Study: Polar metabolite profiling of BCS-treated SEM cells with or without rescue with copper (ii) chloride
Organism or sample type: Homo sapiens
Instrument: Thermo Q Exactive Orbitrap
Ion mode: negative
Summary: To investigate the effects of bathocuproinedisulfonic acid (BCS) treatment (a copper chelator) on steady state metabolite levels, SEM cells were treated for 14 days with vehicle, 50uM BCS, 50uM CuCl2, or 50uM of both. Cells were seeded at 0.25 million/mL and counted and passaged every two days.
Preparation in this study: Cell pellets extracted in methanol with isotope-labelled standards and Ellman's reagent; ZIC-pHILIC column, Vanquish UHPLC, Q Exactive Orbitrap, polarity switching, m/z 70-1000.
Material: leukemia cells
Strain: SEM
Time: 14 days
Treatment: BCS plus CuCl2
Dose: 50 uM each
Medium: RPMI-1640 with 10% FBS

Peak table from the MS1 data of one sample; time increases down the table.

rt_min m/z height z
8.31 316.981 4.6e5 -
8.31 163.080 4.4e5 -
8.31 289.057 3.7e5 -
8.31 130.015 3.7e5 -
8.31 353.090 3.6e5 -
8.31 162.839 3.6e5 -
8.31 193.014 3.1e5 -
8.31 286.912 3.0e5 -
8.31 349.078 3.0e5 -
8.31 275.041 2.9e5 -
8.31 369.014 2.8e5 -
8.31 199.025 2.8e5 -
8.31 70.946 2.6e5 -
8.31 291.036 2.6e5 -
8.31 319.067 2.5e5 -
8.31 290.070 2.4e5 -
8.31 142.014 2.3e5 -
8.31 318.987 2.2e5 -
8.31 285.956 1.8e5 -
8.31 299.041 1.8e5 -
8.31 332.071 1.8e5 -
8.31 294.179 1.7e5 -
8.31 349.059 1.7e5 -
8.31 377.073 1.7e5 -
8.31 232.046 1.7e5 -
8.31 274.057 1.6e5 -
8.31 262.074 1.5e5 -
8.31 291.085 1.5e5 -
8.31 289.072 1.5e5 -
8.31 236.988 1.2e5 -
8.31 283.046 1.0e5 -
8.31 394.761 1.0e5 -
8.33 261.062 5.9e5 -
8.33 262.057 5.6e5 -
8.33 334.062 5.6e5 -
8.33 266.002 2.6e5 -
8.33 395.008 2.4e5 -
8.33 315.985 1.6e5 -
8.33 317.995 1.6e5 -
8.33 335.002 1.4e5 -
8.33 160.025 2.0e6 -
8.33 215.067 2.0e6 -
8.33 334.059 2.0e6 1
8.33 99.009 1.7e6 -
8.33 119.035 1.5e6 -
8.33 71.014 1.5e6 -
8.33 92.928 1.4e6 -
8.33 266.999 1.4e6 1
8.33 217.035 1.4e6 -
8.33 229.977 1.2e6 -
8.33 193.035 9.8e5 -
8.33 94.925 9.1e5 -
8.33 216.052 8.9e5 -
8.33 208.935 8.6e5 -
8.33 357.068 7.9e5 -
8.33 72.993 7.4e5 -
8.33 179.056 7.3e5 -
8.33 268.018 6.3e5 -
8.33 201.017 6.1e5 -
8.33 249.062 5.8e5 -
8.33 333.063 5.7e5 -
8.33 189.041 5.5e5 -
8.33 83.014 5.4e5 -
8.33 234.062 5.4e5 -
8.33 226.013 5.3e5 -
8.33 356.999 5.1e5 1
8.33 164.983 4.9e5 -
8.33 205.035 4.6e5 -
8.33 141.031 4.3e5 -
8.33 187.025 4.2e5 -
8.33 111.009 3.9e5 -
8.33 361.058 3.6e5 -
8.33 73.029 3.6e5 -
8.33 100.040 3.6e5 -
8.33 273.062 3.5e5 -
8.33 142.999 3.5e5 -
8.33 294.010 3.4e5 -
8.33 303.036 3.2e5 -
8.33 196.986 3.2e5 -
8.33 162.041 3.1e5 -
8.33 263.041 2.8e5 -
8.33 283.959 2.7e5 -
8.33 344.977 2.6e5 -
8.33 215.020 2.6e5 -
8.33 196.065 2.6e5 -
8.33 124.988 2.3e5 -
8.33 139.040 2.1e5 -
8.33 317.088 1.9e5 -
8.33 329.153 1.9e5 -
8.33 352.095 1.8e5 -
8.33 328.061 1.6e5 -
8.33 297.039 1.6e5 -
8.33 277.943 1.6e5 -
8.33 261.073 1.5e5 -
8.33 366.988 1.4e5 -
8.33 273.040 1.4e5 -
8.33 323.079 1.4e5 -
8.33 277.991 1.4e5 -
8.33 271.046 1.4e5 -
8.33 441.032 1.4e5 -
8.33 252.942 1.3e5 -
8.33 405.068 1.3e5 -
8.33 255.028 1.2e5 -
8.33 412.041 1.0e5 -
8.33 353.008 1.0e5 -
8.35 251.004 3.8e5 -
8.35 241.036 2.6e5 -
8.35 389.052 2.6e5 -
8.35 312.908 1.3e5 -
8.36 355.052 2.0e6 1
8.36 214.997 1.6e6 -
8.36 259.046 1.5e6 1
8.36 586.993 1.4e6 1
8.36 362.054 1.1e6 -
8.36 323.062 1.1e6 -
8.36 390.049 1.0e6 -
8.36 115.004 9.5e5 -
8.36 364.070 8.2e5 1
8.36 216.994 6.4e5 -
8.36 294.994 6.0e5 -
8.36 210.041 5.9e5 -
8.36 247.994 4.3e5 -
8.36 305.052 3.7e5 -
8.36 382.063 3.2e5 -
8.36 159.030 3.1e5 -
8.36 330.919 2.8e5 -
8.36 315.049 2.8e5 -
8.36 471.100 2.7e5 1
8.36 223.029 2.7e5 -
8.36 265.056 2.3e5 -
8.36 285.025 2.2e5 -
8.36 407.064 2.1e5 -
8.36 322.047 2.0e5 -
8.36 183.030 1.9e5 -
8.36 365.975 1.8e5 -
8.36 435.058 1.8e5 -
8.36 513.025 1.7e5 -
8.36 295.067 1.7e5 -
8.36 394.009 1.6e5 -
8.36 372.972 1.6e5 -
8.36 423.096 1.6e5 -
8.36 318.064 1.5e5 -
8.36 403.062 1.5e5 -
8.36 358.024 1.4e5 -
8.36 529.997 1.2e5 -
8.36 305.954 1.2e5 -
8.36 321.064 1.2e5 -
8.36 333.083 1.1e5 -
8.36 561.989 1.1e5 -
8.36 319.048 1.1e5 -
8.36 404.058 1.0e5 -
8.36 320.080 1.0e5 -
8.38 364.058 1.4e6 -
8.38 323.043 7.1e5 1
8.38 333.028 6.8e5 -
8.38 422.004 3.1e5 -
8.38 390.037 8.4e5 -
8.38 354.068 2.6e5 -
8.38 321.083 2.3e5 -
8.38 304.036 2.2e5 -
8.38 137.024 1.9e5 -
8.38 358.071 1.7e5 -
8.38 465.069 1.6e5 -
8.38 345.047 1.5e5 -
8.38 393.047 1.5e5 -
8.38 443.105 1.5e5 -
8.38 393.086 1.4e5 -
8.38 317.032 1.4e5 -
8.38 332.031 1.3e5 -
8.38 283.987 1.3e5 -
8.38 405.029 1.1e5 -
8.38 332.044 1.1e5 -
8.38 225.040 1.1e5 -
8.38 458.041 1.0e5 -
8.40 351.038 7.5e5 1
8.40 371.047 5.5e5 -
8.40 532.996 1.9e5 -
8.41 305.032 8.6e5 -
8.41 379.033 5.0e5 1
8.41 195.811 4.0e5 -
8.41 808.123 4.0e5 -
8.41 394.992 2.8e5 -
8.41 437.074 2.8e5 -
8.41 136.863 2.2e5 -
8.41 391.069 2.2e5 -
8.41 419.064 2.1e5 -
8.41 361.023 1.7e5 -
8.41 183.013 1.6e5 -
8.41 378.036 1.4e5 -
8.41 249.991 1.3e5 -
8.41 451.072 1.3e5 -
8.41 281.030 1.1e5 -
8.41 315.073 1.1e5 -
8.43 593.961 4.2e5 1
8.43 157.014 3.0e5 -
8.43 403.556 2.8e5 -
8.43 199.805 2.6e5 -
8.43 123.009 2.0e5 -
8.43 185.082 1.8e5 -
8.43 790.943 1.4e5 -
